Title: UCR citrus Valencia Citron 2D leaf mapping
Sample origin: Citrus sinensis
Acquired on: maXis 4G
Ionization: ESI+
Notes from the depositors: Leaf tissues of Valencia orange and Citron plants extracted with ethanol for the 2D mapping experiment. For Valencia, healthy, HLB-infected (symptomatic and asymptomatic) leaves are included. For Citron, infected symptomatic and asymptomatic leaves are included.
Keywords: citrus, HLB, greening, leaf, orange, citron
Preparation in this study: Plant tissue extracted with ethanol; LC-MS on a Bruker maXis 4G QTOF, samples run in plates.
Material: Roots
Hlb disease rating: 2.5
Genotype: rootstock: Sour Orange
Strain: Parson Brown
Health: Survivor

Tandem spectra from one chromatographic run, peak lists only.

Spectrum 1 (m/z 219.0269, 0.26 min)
1) 102.9710(5)
2) 143.9926(5)
3) 144.0265(6)
4) 144.1081(7)
5) 160.0986(15)
6) 162.0118(14)
7) 172.0970(46)
8) 175.0194(8)
9) 179.0440(10)
10) 184.0555(6)
11) 187.0352(9)
12) 195.0228(8)
13) 200.0044(5)
14) 201.0833(7)
15) 202.2075(7)
16) 206.0148(5)
17) 207.9949(8)
18) 219.0250(100)

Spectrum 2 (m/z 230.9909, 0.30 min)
1) 125.0804(9)
2) 142.0831(15)
3) 143.0886(18)
4) 145.0619(7)
5) 153.0143(7)
6) 168.0667(7)
7) 176.0397(13)
8) 185.0396(7)
9) 186.0621(10)
10) 188.0444(7)
11) 209.0455(9)
12) 212.0098(7)
13) 214.0527(8)
14) 215.0649(7)
15) 229.0424(7)
16) 229.0856(8)
17) 229.1554(100)
18) 230.9914(92)

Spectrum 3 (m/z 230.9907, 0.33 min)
1) 142.0851(28)
2) 143.0921(53)
3) 157.9897(28)
4) 160.0454(36)
5) 161.0514(33)
6) 174.0633(29)
7) 175.0368(25)
8) 176.0433(61)
9) 186.0264(24)
10) 187.0375(27)
11) 188.0406(28)
12) 205.0006(36)
13) 212.0100(42)
14) 212.0781(32)
15) 215.0674(34)
16) 229.0837(100)
17) 229.1535(90)
18) 230.9904(65)

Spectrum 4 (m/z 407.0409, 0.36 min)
1) 100.1345(2)
2) 185.0683(3)
3) 201.0406(2)
4) 207.0116(3)
5) 212.0116(3)
6) 213.0667(2)
7) 215.0172(100)
8) 216.0159(10)
9) 229.0349(3)
10) 230.9923(3)
11) 231.0445(5)
12) 257.0509(4)
13) 264.0417(3)
14) 282.0236(3)
15) 302.0305(2)
16) 319.0103(2)
17) 338.9831(2)
18) 346.0517(3)

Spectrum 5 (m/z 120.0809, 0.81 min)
1) 96.9928(9)
2) 103.0508(6)
3) 104.0591(5)
4) 108.9607(4)
5) 118.0713(6)
6) 120.0784(100)

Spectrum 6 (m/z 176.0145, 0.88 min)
1) 97.0291(41)
2) 125.0019(53)
3) 134.9508(58)
4) 140.9556(42)
5) 146.9939(52)
6) 148.9741(27)
7) 150.0144(71)
8) 156.9741(32)
9) 158.0035(100)
10) 159.1212(21)
11) 170.0336(29)

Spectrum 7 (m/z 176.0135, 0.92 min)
1) 88.9464(27)
2) 106.9878(29)
3) 115.0716(22)
4) 125.0112(30)
5) 126.9434(41)
6) 143.9914(39)
7) 148.9913(18)
8) 150.0104(29)
9) 156.9642(100)
10) 158.0029(56)
11) 158.9695(67)

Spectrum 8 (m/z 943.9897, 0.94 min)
1) 177.1254(7)
2) 205.0444(9)
3) 213.0720(8)
4) 236.9274(7)
5) 384.1220(6)
6) 508.8842(11)
7) 570.8214(9)
8) 698.3076(17)
9) 714.1720(9)
10) 717.7411(10)
11) 752.9918(7)
12) 759.9834(6)
13) 765.6769(7)
14) 788.1690(7)
15) 824.8775(7)
16) 853.9952(6)
17) 883.4509(10)
18) 943.9974(100)

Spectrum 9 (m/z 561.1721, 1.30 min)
1) 118.0640(4)
2) 144.0831(3)
3) 146.0607(20)
4) 147.0444(6)
5) 159.0892(2)
6) 170.0600(3)
7) 188.0706(100)
8) 189.0753(12)
9) 205.0978(98)
10) 206.1021(12)

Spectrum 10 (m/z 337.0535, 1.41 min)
1) 96.0541(2)
2) 98.8566(2)
3) 110.0313(2)
4) 119.0498(7)
5) 147.0134(2)
6) 147.0446(24)
7) 185.0134(2)
8) 187.0210(2)
9) 187.0703(2)
10) 188.0541(2)
11) 197.0131(2)
12) 233.0324(2)
13) 237.0908(2)
14) 246.1587(2)
15) 277.1406(2)
16) 294.9178(2)
17) 332.1078(2)
18) 337.0533(100)

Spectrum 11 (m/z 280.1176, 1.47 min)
1) 130.0678(6)
2) 162.0965(5)
3) 166.9319(5)
4) 174.9644(10)
5) 190.1161(9)
6) 205.0396(7)
7) 220.0636(38)
8) 221.0651(10)
9) 229.0617(5)
10) 235.0840(24)
11) 236.0871(9)
12) 237.0366(6)
13) 238.9111(5)
14) 239.0430(8)
15) 251.0929(6)
16) 259.0823(9)
17) 273.0781(6)
18) 280.1180(100)

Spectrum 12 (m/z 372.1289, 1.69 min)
1) 97.0294(15)
2) 106.0287(32)
3) 124.0392(71)
4) 147.0432(52)
5) 175.0423(14)
6) 183.0737(10)
7) 193.0478(12)
8) 232.0624(21)
9) 239.0630(11)
10) 241.0546(10)
11) 249.1585(13)
12) 250.0707(54)
13) 251.0755(16)
14) 251.1345(10)
15) 268.0788(100)
16) 327.1617(41)
17) 355.1589(16)
18) 372.1261(51)

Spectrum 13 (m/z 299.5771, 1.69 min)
1) 129.0602(10)
2) 133.0333(16)
3) 175.0357(17)
4) 178.0247(13)
5) 193.0495(100)
6) 194.0575(17)
7) 206.0354(18)
8) 231.1039(9)
9) 237.0290(16)
10) 251.9901(9)
11) 270.0039(11)
12) 270.0548(18)
13) 271.0582(10)
14) 278.8914(14)
15) 279.0637(85)
16) 280.0749(18)
17) 288.0706(12)
18) 297.0783(21)

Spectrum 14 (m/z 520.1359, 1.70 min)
1) 85.0276(4)
2) 129.0538(2)
3) 178.0260(5)
4) 193.0499(100)
5) 194.0531(9)
6) 215.0316(5)
7) 270.0587(2)
8) 331.0986(4)
9) 355.1024(34)
10) 356.1056(8)
11) 501.1587(7)
12) 502.1640(2)
13) 520.1334(32)

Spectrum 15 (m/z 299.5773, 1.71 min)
1) 85.0274(12)
2) 101.0126(9)
3) 112.9940(6)
4) 129.0567(15)
5) 139.0807(7)
6) 172.0427(8)
7) 175.0352(7)
8) 176.9874(6)
9) 193.0479(36)
10) 215.0448(9)
11) 231.1045(8)
12) 236.9474(6)
13) 253.2182(7)
14) 270.1971(10)
15) 279.0645(100)
16) 281.0459(11)
17) 288.0523(6)
18) 297.0739(6)

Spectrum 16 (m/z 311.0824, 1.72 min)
1) 83.0486(7)
2) 85.0288(11)
3) 105.0334(22)
4) 110.9744(5)
5) 124.9918(6)
6) 193.0480(25)
7) 219.0228(10)
8) 223.0635(5)
9) 237.0301(12)
10) 247.1392(5)
11) 258.0611(6)
12) 279.0641(100)
13) 280.0674(17)
14) 288.0706(18)
15) 296.0286(5)
16) 297.0764(13)
17) 309.0226(10)
18) 309.1851(5)

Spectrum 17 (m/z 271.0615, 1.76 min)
1) 89.0413(3)
2) 91.0537(100)
3) 92.0579(12)
4) 116.0337(5)
5) 134.0453(39)
6) 156.0235(8)
7) 187.0248(4)
8) 192.0388(7)
9) 212.0410(15)
10) 219.0278(4)
11) 228.0340(14)
12) 229.0376(8)
13) 246.0446(28)
14) 252.0873(9)
15) 253.0897(18)
16) 264.0552(69)
17) 265.0522(5)
18) 271.0604(19)

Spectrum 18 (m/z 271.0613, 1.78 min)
1) 85.0315(15)
2) 91.0535(100)
3) 92.0583(18)
4) 129.0542(15)
5) 134.0450(14)
6) 170.0358(13)
7) 176.9991(17)
8) 203.1879(13)
9) 208.9855(14)
10) 212.0412(19)
11) 219.0131(17)
12) 220.0607(23)
13) 246.0439(30)
14) 247.0457(15)
15) 252.0786(21)
16) 252.1014(16)
17) 260.0566(19)
18) 264.0570(44)

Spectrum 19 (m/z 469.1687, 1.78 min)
1) 91.0516(2)
2) 129.0537(2)
3) 134.0509(2)
4) 177.0133(2)
5) 177.0596(2)
6) 207.0576(3)
7) 252.0542(2)
8) 321.0951(6)
9) 323.1102(5)
10) 342.0834(2)
11) 357.0896(5)
12) 399.1003(2)
13) 465.6782(2)
14) 466.1163(2)
15) 466.1635(2)
16) 467.1519(65)
17) 467.2119(2)
18) 469.1679(100)

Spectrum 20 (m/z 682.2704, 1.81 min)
1) 121.0658(5)
2) 147.0466(3)
3) 152.1081(10)
4) 175.0398(9)
5) 207.0657(59)
6) 208.0663(5)
7) 229.0893(1)
8) 351.1091(3)
9) 352.1093(1)
10) 369.1204(4)
11) 520.2181(12)
12) 521.2274(4)
13) 682.2711(100)

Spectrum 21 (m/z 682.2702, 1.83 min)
1) 121.0645(15)
2) 121.0998(8)
3) 152.1067(14)
4) 175.0398(27)
5) 178.0664(8)
6) 197.0766(10)
7) 207.0653(100)
8) 249.0680(13)
9) 274.0745(9)
10) 305.0896(9)
11) 314.1570(9)
12) 353.0604(9)
13) 421.0207(8)
14) 509.0284(11)
15) 520.2205(14)
16) 605.2338(9)
17) 676.4658(9)
18) 682.2701(83)

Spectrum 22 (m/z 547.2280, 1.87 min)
1) 91.0535(6)
2) 109.0296(6)
3) 121.0648(30)
4) 134.0503(4)
5) 152.1075(20)
6) 175.0374(4)
7) 177.0570(5)
8) 189.0906(5)
9) 206.0683(4)
10) 218.0784(6)
11) 234.0761(23)
12) 245.0815(5)
13) 260.0795(6)
14) 263.0954(8)
15) 278.0845(5)
16) 526.9910(4)
17) 544.1788(8)
18) 547.2289(100)

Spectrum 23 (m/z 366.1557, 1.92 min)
1) 103.0576(16)
2) 107.0496(10)
3) 158.0241(11)
4) 160.0993(30)
5) 161.0979(13)
6) 183.0242(11)
7) 202.0871(14)
8) 207.0746(14)
9) 230.0882(10)
10) 280.0697(11)
11) 286.9877(10)
12) 296.0692(12)
13) 311.0874(10)
14) 320.1472(18)
15) 346.2442(12)
16) 349.1222(10)
17) 364.2640(17)
18) 366.1555(100)

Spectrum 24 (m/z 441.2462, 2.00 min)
1) 137.0606(3)
2) 142.9950(3)
3) 177.0549(3)
4) 203.0525(15)
5) 215.0674(4)
6) 237.0324(3)
7) 258.1034(3)
8) 259.0576(20)
9) 260.0594(3)
10) 361.0345(3)
11) 396.2130(3)
12) 421.0577(4)
13) 421.1174(4)
14) 438.7554(5)
15) 439.1167(16)
16) 439.1825(4)
17) 439.2281(21)
18) 441.2443(100)

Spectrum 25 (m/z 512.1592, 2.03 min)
1) 159.0451(5)
2) 175.0383(10)
3) 187.0395(4)
4) 229.0864(100)
5) 230.0907(12)
6) 391.1395(17)
7) 392.1380(2)
8) 512.1583(5)

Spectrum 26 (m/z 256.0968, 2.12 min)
1) 85.0262(26)
2) 105.0356(49)
3) 171.0750(32)
4) 177.0043(27)
5) 182.0649(35)
6) 189.0605(44)
7) 201.1019(29)
8) 205.0465(29)
9) 222.0481(35)
10) 223.0939(44)
11) 226.0605(30)
12) 227.0702(37)
13) 229.0507(100)
14) 229.9093(25)
15) 235.9561(26)
16) 236.9431(38)
17) 244.0813(62)
18) 252.9543(75)

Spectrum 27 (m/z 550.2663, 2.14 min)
1) 107.0484(4)
2) 121.0655(29)
3) 131.0492(2)
4) 145.0497(2)
5) 152.1073(15)
6) 163.0771(2)
7) 173.0950(8)
8) 187.0365(2)
9) 191.1079(14)
10) 203.0705(34)
11) 204.0741(2)
12) 207.0654(5)
13) 209.0808(2)
14) 209.1170(4)
15) 233.0585(4)
16) 423.1029(2)
17) 532.2446(2)
18) 550.2668(100)

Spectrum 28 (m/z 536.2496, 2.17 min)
1) 121.0286(10)
2) 121.0652(11)
3) 122.0692(2)
4) 152.1076(11)
5) 161.1323(3)
6) 205.0859(2)
7) 207.0663(3)
8) 223.0962(28)
9) 224.0992(3)
10) 229.0856(1)
11) 259.0908(1)
12) 281.0782(2)
13) 318.1286(1)
14) 355.1232(1)
15) 367.1380(5)
16) 385.1462(2)
17) 533.2123(1)
18) 536.2501(100)

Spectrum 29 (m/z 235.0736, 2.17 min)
1) 85.0282(20)
2) 105.0696(42)
3) 116.9878(36)
4) 132.0355(15)
5) 145.1058(17)
6) 158.9899(18)
7) 161.0150(33)
8) 162.0341(15)
9) 171.0515(95)
10) 177.0276(15)
11) 187.0395(21)
12) 201.1732(22)
13) 203.0682(17)
14) 219.0231(21)
15) 219.0920(15)
16) 219.1762(15)
17) 223.0866(15)
18) 235.0750(100)

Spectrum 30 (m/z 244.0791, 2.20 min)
1) 121.0655(14)
2) 131.0489(29)
3) 159.0232(14)
4) 159.0436(54)
5) 159.1003(16)
6) 173.0607(20)
7) 176.9972(13)
8) 187.0422(40)
9) 189.0544(100)
10) 201.0541(13)
11) 209.0336(25)
12) 212.0820(15)
13) 215.0678(17)
14) 223.0648(13)
15) 228.0728(14)
16) 229.0939(27)
17) 233.0514(13)
18) 234.9870(13)

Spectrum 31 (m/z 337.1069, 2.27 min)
1) 119.0396(8)
2) 121.0684(10)
3) 158.9958(6)
4) 190.0331(7)
5) 212.0522(6)
6) 221.0412(6)
7) 229.0836(6)
8) 240.8725(9)
9) 249.0401(6)
10) 260.2967(6)
11) 265.1074(6)
12) 277.0938(7)
13) 286.0605(6)
14) 294.9196(14)
15) 312.9315(12)
16) 315.0998(9)
17) 324.0836(6)
18) 337.1020(100)

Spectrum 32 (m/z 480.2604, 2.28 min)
1) 81.0690(6)
2) 109.0276(4)
3) 121.0630(17)
4) 121.1012(14)
5) 149.0986(35)
6) 150.0997(5)
7) 152.1048(22)
8) 167.1069(6)
9) 195.0633(4)
10) 251.0487(4)
11) 251.0708(9)
12) 266.1208(4)
13) 269.0791(4)
14) 293.1391(10)
15) 329.1671(4)
16) 339.0816(4)
17) 339.1251(4)
18) 480.2594(100)

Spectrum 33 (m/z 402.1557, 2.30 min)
1) 91.0534(2)
2) 105.0337(47)
3) 106.0367(6)
4) 118.0632(11)
5) 119.0493(4)
6) 145.0504(2)
7) 222.0913(5)
8) 240.1027(100)
9) 241.1055(12)
10) 402.1518(3)

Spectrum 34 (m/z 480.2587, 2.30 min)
1) 121.0660(18)
2) 147.0454(13)
3) 149.0963(25)
4) 150.0972(8)
5) 151.0392(8)
6) 152.1071(44)
7) 153.1197(7)
8) 178.0582(7)
9) 230.0990(6)
10) 251.0677(18)
11) 259.0346(6)
12) 269.0808(8)
13) 298.1357(7)
14) 331.1617(6)
15) 339.1049(8)
16) 355.0749(6)
17) 446.0951(6)
18) 480.2639(100)

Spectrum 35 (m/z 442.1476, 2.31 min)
1) 121.0644(3)
2) 152.0681(5)
3) 161.1267(2)
4) 187.0529(3)
5) 201.0436(2)
6) 203.0545(8)
7) 204.0572(4)
8) 207.0633(2)
9) 215.1087(3)
10) 245.0817(4)
11) 263.1273(4)
12) 321.0946(100)
13) 322.0975(14)
14) 323.0974(2)
15) 439.2314(28)
16) 440.1734(4)
17) 440.2366(25)
18) 442.1485(12)

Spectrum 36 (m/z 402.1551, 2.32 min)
1) 105.0330(18)
2) 118.0642(5)
3) 127.0386(3)
4) 207.0635(5)
5) 222.0918(7)
6) 223.0967(3)
7) 240.1028(100)
8) 241.1050(14)
9) 242.0672(2)
10) 402.1555(3)

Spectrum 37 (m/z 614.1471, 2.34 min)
1) 175.0404(23)
2) 177.0326(35)
3) 177.0538(28)
4) 189.0548(17)
5) 199.0416(17)
6) 205.0511(64)
7) 207.0648(47)
8) 211.0204(43)
9) 229.0453(26)
10) 229.0868(21)
11) 231.0456(15)
12) 263.0488(15)
13) 265.0304(17)
14) 340.0694(15)
15) 410.1049(100)
16) 411.1048(18)
17) 439.0838(14)
18) 614.1454(31)

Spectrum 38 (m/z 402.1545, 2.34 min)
1) 92.0480(5)
2) 105.0327(45)
3) 118.0652(5)
4) 163.0625(6)
5) 167.0718(7)
6) 172.9796(5)
7) 177.0556(10)
8) 207.0636(8)
9) 219.1819(5)
10) 226.1154(5)
11) 240.1013(100)
12) 241.1050(5)
13) 278.0823(9)
14) 326.0238(5)
15) 330.9795(6)
16) 349.0584(6)
17) 384.1665(5)
18) 400.0825(26)

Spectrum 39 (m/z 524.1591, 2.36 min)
1) 105.0334(36)
2) 106.0343(5)
3) 118.0673(9)
4) 119.0471(4)
5) 147.0439(5)
6) 161.1346(3)
7) 175.0382(3)
8) 181.0885(3)
9) 185.0690(4)
10) 203.1772(4)
11) 207.0703(4)
12) 222.0886(3)
13) 224.0728(3)
14) 240.1023(100)
15) 241.1043(15)
16) 364.6632(3)
17) 402.1586(24)
18) 503.0836(3)

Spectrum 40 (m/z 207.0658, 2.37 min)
1) 119.0477(36)
2) 120.0492(6)
3) 133.0136(7)
4) 134.0958(10)
5) 144.0057(9)
6) 147.0453(26)
7) 147.0796(9)
8) 149.0240(7)
9) 149.0782(8)
10) 156.9736(7)
11) 157.9654(7)
12) 160.0171(8)
13) 162.0145(13)
14) 175.0379(59)
15) 176.0422(13)
16) 179.0675(12)
17) 184.9705(12)
18) 207.0692(100)

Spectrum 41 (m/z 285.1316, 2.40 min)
1) 85.0286(16)
2) 131.0903(10)
3) 173.1011(10)
4) 176.0794(10)
5) 192.0429(10)
6) 196.0255(15)
7) 201.0081(15)
8) 203.0672(10)
9) 219.9146(12)
10) 220.0586(13)
11) 244.9339(10)
12) 250.0956(14)
13) 254.1015(12)
14) 260.0930(10)
15) 262.9463(10)
16) 264.0872(15)
17) 273.0843(24)
18) 285.1288(100)

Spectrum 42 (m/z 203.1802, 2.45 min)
1) 85.0210(7)
2) 119.0886(17)
3) 123.1219(11)
4) 125.0887(10)
5) 133.0997(11)
6) 147.1134(23)
7) 154.0089(11)
8) 159.0233(9)
9) 160.0180(10)
10) 168.0446(11)
11) 170.0435(9)
12) 175.0393(8)
13) 176.9019(11)
14) 185.1173(10)
15) 191.9780(9)
16) 192.0388(9)
17) 199.0771(7)
18) 203.1823(100)

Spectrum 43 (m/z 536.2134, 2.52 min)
1) 105.0378(11)
2) 129.0518(11)
3) 157.1094(12)
4) 175.0402(16)
5) 177.0539(16)
6) 207.0661(38)
7) 221.0356(11)
8) 223.0556(14)
9) 224.1088(72)
10) 229.0862(11)
11) 242.1190(100)
12) 320.7234(10)
13) 404.1610(23)
14) 405.1770(15)
15) 431.6890(11)
16) 465.6866(14)
17) 511.0155(11)
18) 536.2129(20)

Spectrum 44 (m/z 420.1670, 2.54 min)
1) 105.0336(38)
2) 106.0337(4)
3) 118.0675(7)
4) 213.0815(3)
5) 222.0951(3)
6) 229.0533(3)
7) 240.1013(100)
8) 241.1091(15)
9) 261.0711(3)
10) 281.0877(3)
11) 283.1150(3)
12) 287.8894(3)
13) 301.1046(3)
14) 304.1150(3)
15) 340.1531(3)
16) 363.1309(3)
17) 400.1040(4)
18) 402.1601(3)

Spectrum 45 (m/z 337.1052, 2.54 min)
1) 145.0363(7)
2) 147.0472(9)
3) 170.0305(8)
4) 174.9648(14)
5) 177.0079(15)
6) 192.0122(9)
7) 223.9988(9)
8) 241.0144(8)
9) 244.0818(8)
10) 276.9108(11)
11) 283.1422(7)
12) 286.8999(9)
13) 293.0776(9)
14) 312.9335(9)
15) 318.1507(8)
16) 322.0993(8)
17) 335.0738(9)
18) 337.1029(100)

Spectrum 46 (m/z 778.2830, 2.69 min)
1) 162.0248(24)
2) 179.0453(19)
3) 211.0396(13)
4) 211.0751(14)
5) 237.0566(12)
6) 245.0684(12)
7) 264.7223(12)
8) 301.1177(11)
9) 355.1080(13)
10) 375.1818(14)
11) 528.1920(12)
12) 631.2218(13)
13) 649.2465(13)
14) 659.2595(14)
15) 675.2047(12)
16) 775.2329(12)
17) 776.3393(16)
18) 778.2887(100)

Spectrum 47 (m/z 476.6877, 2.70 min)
1) 130.0654(20)
2) 147.0466(3)
3) 232.1054(4)
4) 380.6648(4)
5) 388.1601(3)
6) 402.1599(5)
7) 409.1665(3)
8) 430.6866(4)
9) 436.1792(6)
10) 436.6754(4)
11) 444.6890(50)
12) 445.1924(30)
13) 445.6876(7)
14) 446.1876(4)
15) 467.6915(4)
16) 468.6977(3)
17) 469.6971(4)
18) 476.6877(100)

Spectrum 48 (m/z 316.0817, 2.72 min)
1) 119.0264(11)
2) 121.0653(10)
3) 149.0603(51)
4) 158.9989(9)
5) 170.9633(9)
6) 227.0616(11)
7) 228.0654(25)
8) 230.0429(14)
9) 244.0571(13)
10) 256.0357(9)
11) 257.0396(9)
12) 258.0398(19)
13) 269.9312(13)
14) 271.0552(9)
15) 283.1287(9)
16) 286.0361(17)
17) 310.1054(9)
18) 316.0834(100)

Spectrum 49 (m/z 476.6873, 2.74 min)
1) 130.0658(34)
2) 147.0444(5)
3) 208.0682(5)
4) 229.0869(8)
5) 259.1072(6)
6) 282.0946(5)
7) 373.1624(6)
8) 402.1583(9)
9) 402.6652(5)
10) 430.6716(6)
11) 436.1717(10)
12) 437.1837(8)
13) 444.6875(48)
14) 445.1870(18)
15) 445.6897(6)
16) 446.1926(7)
17) 469.6899(6)
18) 476.6882(100)

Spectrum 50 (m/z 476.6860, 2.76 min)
1) 121.1074(10)
2) 127.0410(11)
3) 130.0562(9)
4) 147.0218(9)
5) 180.0582(9)
6) 189.0554(11)
7) 207.1086(9)
8) 215.1169(9)
9) 249.1120(9)
10) 251.0634(28)
11) 281.0766(10)
12) 365.0837(10)
13) 379.0511(9)
14) 400.0814(10)
15) 436.6802(13)
16) 444.6815(24)
17) 445.1855(15)
18) 476.6896(100)

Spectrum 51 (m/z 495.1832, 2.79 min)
1) 110.9810(2)
2) 175.0374(4)
3) 186.0626(2)
4) 201.0052(2)
5) 207.0661(12)
6) 208.0708(2)
7) 219.0200(3)
8) 237.0284(3)
9) 265.0845(2)
10) 331.0994(4)
11) 349.0822(2)
12) 349.1265(6)
13) 409.1084(17)
14) 410.1129(4)
15) 419.1368(2)
16) 492.1820(5)
17) 492.6801(2)
18) 495.1825(100)

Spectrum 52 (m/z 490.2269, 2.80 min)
1) 85.0275(20)
2) 129.0549(26)
3) 147.0442(10)
4) 147.0651(55)
5) 164.0923(16)
6) 165.0919(9)
7) 175.0389(24)
8) 207.0661(100)
9) 208.0668(9)
10) 219.0190(6)
11) 240.1015(6)
12) 265.0830(6)
13) 305.0862(6)
14) 309.1193(10)
15) 351.1020(7)
16) 369.1174(21)
17) 409.1144(10)
18) 490.2295(6)

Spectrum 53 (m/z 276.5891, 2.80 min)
1) 111.0429(4)
2) 119.0512(4)
3) 147.0477(6)
4) 175.0388(13)
5) 179.0219(5)
6) 192.0550(4)
7) 203.0221(10)
8) 207.0687(21)
9) 219.0213(9)
10) 222.0494(16)
11) 231.0513(9)
12) 237.0279(14)
13) 255.0436(6)
14) 256.0628(17)
15) 257.0699(5)
16) 263.0428(9)
17) 265.0850(100)
18) 266.0730(4)

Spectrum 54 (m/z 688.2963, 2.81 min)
1) 121.0639(16)
2) 152.1057(24)
3) 175.0219(7)
4) 185.0987(5)
5) 207.0676(24)
6) 213.0908(64)
7) 214.0895(6)
8) 223.0931(5)
9) 243.0989(5)
10) 273.0547(5)
11) 357.1398(9)
12) 375.1435(6)
13) 376.1573(5)
14) 445.2596(5)
15) 463.2710(5)
16) 495.1549(4)
17) 526.2469(10)
18) 688.2943(100)

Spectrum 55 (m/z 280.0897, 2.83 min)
1) 83.0491(13)
2) 85.0272(25)
3) 121.1015(6)
4) 123.0452(7)
5) 154.0679(7)
6) 156.0463(6)
7) 177.0555(7)
8) 179.0445(8)
9) 207.0668(7)
10) 215.0383(6)
11) 219.0231(10)
12) 221.0204(6)
13) 227.0088(8)
14) 234.9913(7)
15) 237.0274(8)
16) 272.0614(26)
17) 275.0700(7)
18) 280.0899(100)

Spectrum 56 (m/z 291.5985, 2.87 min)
1) 85.0292(28)
2) 116.9851(7)
3) 160.1243(7)
4) 163.0573(7)
5) 171.0224(6)
6) 177.0518(7)
7) 189.0620(6)
8) 213.0442(7)
9) 219.0237(8)
10) 231.0237(7)
11) 237.0263(11)
12) 245.0774(9)
13) 250.0834(6)
14) 254.0387(16)
15) 265.0804(9)
16) 271.1010(6)
17) 272.0621(8)
18) 280.0878(100)

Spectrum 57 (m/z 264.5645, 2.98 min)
1) 95.0468(11)
2) 98.9785(10)
3) 105.0333(100)
4) 106.0376(9)
5) 116.9870(13)
6) 131.0026(9)
7) 158.9976(38)
8) 173.0173(19)
9) 177.0107(27)
10) 187.0451(15)
11) 195.0170(18)
12) 201.0098(10)
13) 219.0180(14)
14) 224.1069(58)
15) 225.1095(9)
16) 229.0843(42)
17) 244.9969(15)
18) 263.0081(16)

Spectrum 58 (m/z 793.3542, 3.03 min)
1) 183.1536(8)
2) 207.0668(7)
3) 214.0590(5)
4) 219.1141(9)
5) 229.0896(6)
6) 231.0792(6)
7) 249.0920(9)
8) 283.1111(8)
9) 294.1859(11)
10) 312.1880(8)
11) 416.1487(7)
12) 622.2939(7)
13) 712.3317(7)
14) 765.3710(6)
15) 775.3268(6)
16) 790.2330(8)
17) 790.2795(7)
18) 793.3561(100)

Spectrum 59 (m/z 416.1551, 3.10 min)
1) 147.0438(7)
2) 147.0912(5)
3) 165.1336(6)
4) 175.0008(5)
5) 181.0513(5)
6) 190.0686(5)
7) 206.1002(5)
8) 207.0674(7)
9) 277.0418(6)
10) 284.0232(7)
11) 328.1288(5)
12) 362.1473(18)
13) 363.1463(5)
14) 375.1475(9)
15) 384.1558(48)
16) 384.6558(12)
17) 411.9907(5)
18) 416.1564(100)

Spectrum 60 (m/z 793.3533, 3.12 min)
1) 167.0894(14)
2) 171.1038(12)
3) 175.0426(33)
4) 183.1496(14)
5) 197.0966(17)
6) 207.0647(46)
7) 213.0986(12)
8) 220.0193(14)
9) 224.1114(16)
10) 312.1880(13)
11) 391.1828(14)
12) 481.1365(14)
13) 609.6432(12)
14) 729.3804(13)
15) 730.3400(13)
16) 774.1665(14)
17) 791.3068(13)
18) 793.3533(100)

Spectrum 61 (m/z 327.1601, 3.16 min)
1) 107.0854(39)
2) 137.0095(51)
3) 168.0545(43)
4) 175.0448(42)
5) 183.0804(49)
6) 199.0447(40)
7) 229.1200(39)
8) 239.0688(76)
9) 241.0868(46)
10) 250.0751(50)
11) 253.0868(39)
12) 260.0409(47)
13) 271.0952(51)
14) 272.1025(64)
15) 285.1175(100)
16) 297.1613(42)
17) 304.1440(56)
18) 309.0347(68)

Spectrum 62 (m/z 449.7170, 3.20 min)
1) 101.0688(12)
2) 104.0540(11)
3) 105.0318(39)
4) 106.0360(11)
5) 129.0656(13)
6) 130.0676(16)
7) 159.0941(39)
8) 226.1181(42)
9) 240.1029(79)
10) 241.1038(16)
11) 273.0667(41)
12) 288.0869(100)
13) 357.1590(12)
14) 377.6757(11)
15) 385.6951(12)
16) 386.1811(12)
17) 400.1805(20)
18) 427.2036(13)

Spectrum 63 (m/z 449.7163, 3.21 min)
1) 105.0328(39)
2) 106.0387(27)
3) 159.0901(64)
4) 171.0919(42)
5) 203.0698(22)
6) 226.1226(41)
7) 227.1318(26)
8) 228.1415(23)
9) 240.1051(100)
10) 273.0740(25)
11) 288.0861(31)
12) 357.1470(31)
13) 357.1731(22)
14) 371.6700(30)
15) 385.6900(26)
16) 400.1873(61)
17) 436.2229(31)
18) 446.1768(26)

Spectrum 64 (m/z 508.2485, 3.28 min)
1) 93.0432(6)
2) 130.0664(12)
3) 167.1100(6)
4) 207.0606(11)
5) 222.1048(7)
6) 235.1169(6)
7) 243.1060(6)
8) 251.0725(11)
9) 269.0739(8)
10) 299.0853(6)
11) 323.1830(6)
12) 387.1867(7)
13) 443.2047(8)
14) 452.2098(9)
15) 499.2514(12)
16) 499.7549(14)
17) 500.2363(7)
18) 508.2511(100)

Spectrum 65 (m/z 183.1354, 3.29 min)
1) 93.0690(11)
2) 97.9454(6)
3) 97.9698(9)
4) 97.9767(12)
5) 113.9654(19)
6) 115.9825(9)
7) 137.0496(8)
8) 140.9581(8)
9) 142.9820(10)
10) 158.9551(11)
11) 159.9508(6)
12) 159.9735(10)
13) 161.0421(11)
14) 164.9705(8)
15) 168.0460(8)
16) 169.0296(8)
17) 176.9826(21)
18) 183.1363(100)

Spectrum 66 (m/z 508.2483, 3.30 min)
1) 110.0712(16)
2) 130.0651(10)
3) 147.0704(6)
4) 159.0954(12)
5) 177.0529(14)
6) 178.0648(6)
7) 205.0930(6)
8) 207.0663(13)
9) 227.0433(7)
10) 235.1254(9)
11) 251.0677(13)
12) 281.0749(13)
13) 289.0565(20)
14) 299.0863(10)
15) 364.1421(6)
16) 451.7109(7)
17) 499.2433(18)
18) 508.2482(100)

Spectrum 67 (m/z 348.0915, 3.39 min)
1) 169.0930(11)
2) 187.0422(9)
3) 207.0659(26)
4) 216.0230(8)
5) 229.0889(25)
6) 230.0947(9)
7) 231.0494(27)
8) 236.1118(10)
9) 238.0970(8)
10) 257.1160(9)
11) 259.0429(55)
12) 261.0647(9)
13) 302.0859(29)
14) 321.0640(8)
15) 330.0992(11)
16) 346.0925(10)
17) 346.1172(10)
18) 348.0899(100)

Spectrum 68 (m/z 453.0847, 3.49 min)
1) 175.0400(6)
2) 187.0399(10)
3) 203.0706(100)
4) 204.0759(9)
5) 227.0719(3)
6) 245.0815(31)
7) 246.0864(3)
8) 453.0872(3)

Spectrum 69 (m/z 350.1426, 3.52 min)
1) 131.0466(11)
2) 159.0411(11)
3) 175.0379(9)
4) 177.2002(8)
5) 189.0552(44)
6) 199.0358(10)
7) 201.0571(18)
8) 203.0621(11)
9) 215.0638(11)
10) 243.0419(8)
11) 243.1047(100)
12) 244.1021(11)
13) 255.0989(8)
14) 287.0690(9)
15) 305.0838(78)
16) 306.0824(9)
17) 329.6549(8)
18) 331.1529(8)

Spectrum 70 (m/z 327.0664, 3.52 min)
1) 135.0689(4)
2) 156.0928(4)
3) 241.0553(5)
4) 249.2000(4)
5) 265.0840(100)
6) 266.0860(9)
7) 267.0933(6)
8) 271.0975(11)
9) 272.1023(7)
10) 278.0526(4)
11) 283.0964(4)
12) 285.1101(10)
13) 297.1111(10)
14) 302.0870(5)
15) 317.0999(6)
16) 319.0353(5)
17) 325.0696(4)
18) 327.0674(77)

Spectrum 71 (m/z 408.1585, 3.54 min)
1) 127.0377(6)
2) 136.0769(6)
3) 147.0478(10)
4) 151.0927(4)
5) 215.0630(4)
6) 250.0955(5)
7) 268.0572(8)
8) 271.1763(4)
9) 317.0769(4)
10) 323.1333(5)
11) 349.1558(4)
12) 354.7380(4)
13) 379.0962(4)
14) 385.6540(5)
15) 386.1458(18)
16) 386.6601(4)
17) 394.1598(5)
18) 408.1586(100)

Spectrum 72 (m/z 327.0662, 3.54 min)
1) 158.0701(33)
2) 181.0722(19)
3) 183.0812(32)
4) 185.0600(22)
5) 209.9101(28)
6) 221.0936(22)
7) 231.0602(23)
8) 241.0558(28)
9) 255.0549(21)
10) 265.0838(76)
11) 271.0904(25)
12) 285.1139(48)
13) 297.1091(54)
14) 298.1172(27)
15) 302.0752(22)
16) 318.1038(24)
17) 325.1719(19)
18) 327.0656(100)

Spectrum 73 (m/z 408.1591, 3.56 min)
1) 127.0380(6)
2) 158.0251(5)
3) 166.1002(4)
4) 175.0434(6)
5) 245.0793(5)
6) 278.1174(6)
7) 283.0734(4)
8) 287.1170(5)
9) 335.1255(6)
10) 353.1284(6)
11) 367.6694(6)
12) 376.6651(7)
13) 377.6859(5)
14) 386.1510(10)
15) 399.1537(6)
16) 400.0522(5)
17) 406.1081(6)
18) 408.1577(100)

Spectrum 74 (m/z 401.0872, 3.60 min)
1) 105.0317(100)
2) 117.0700(7)
3) 133.0263(7)
4) 158.0322(8)
5) 213.0929(10)
6) 251.0597(13)
7) 279.0494(18)
8) 280.0526(8)
9) 286.1252(8)
10) 316.1240(7)
11) 324.1689(9)
12) 327.1322(8)
13) 349.0291(7)
14) 360.1505(8)
15) 368.6554(8)
16) 377.0306(7)
17) 383.1748(8)
18) 401.0931(10)
